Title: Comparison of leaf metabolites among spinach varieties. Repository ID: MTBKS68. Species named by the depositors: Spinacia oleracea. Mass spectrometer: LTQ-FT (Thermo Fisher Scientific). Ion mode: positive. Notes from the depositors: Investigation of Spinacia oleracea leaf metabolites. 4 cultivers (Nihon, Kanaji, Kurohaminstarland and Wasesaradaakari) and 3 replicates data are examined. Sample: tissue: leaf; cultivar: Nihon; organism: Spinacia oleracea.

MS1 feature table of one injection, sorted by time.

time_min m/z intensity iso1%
6.78 381.079 2.8e5 15
6.78 376.038 1.6e5 14
6.87 664.115 3.1e5 -
6.91 308.091 2.5e6 -
6.91 613.158 1.3e5 -
6.91 307.083 1.0e5 -
6.91 366.284 7.3e4 -
6.91 1495.748 7.1e4 -
6.91 159.112 6.8e4 -
6.94 308.088 2.2e5 -
6.94 650.206 1.7e5 26
6.97 460.202 6.4e4 -
7.03 251.069 5.8e4 -
7.06 402.102 9.0e4 -
7.13 540.191 3.5e5 20
7.13 402.103 1.5e5 -
7.27 381.079 9.5e4 -
7.39 150.058 6.0e4 -
7.39 210.060 5.9e4 -
7.52 402.087 8.3e4 -
7.54 360.150 1.6e5 17
7.54 210.060 1.4e5 -
7.54 552.176 6.2e4 -
7.59 210.061 1.5e5 -
7.59 423.017 7.9e4 -
7.62 230.990 1.4e5 -
7.67 360.150 1.5e5 -
7.70 402.087 6.8e4 -
8.35 378.035 1.5e5 -
8.41 376.038 2.0e5 -
8.61 235.180 8.8e4 21
8.64 378.035 1.4e5 -
9.10 378.035 1.5e5 -
9.97 235.180 9.2e4 -
9.99 308.091 1.7e6 13
9.99 308.089 2.6e5 14
9.99 664.115 1.7e5 -
10.02 500.118 1.0e5 -
10.12 378.035 1.4e5 -
10.15 390.103 2.1e5 21
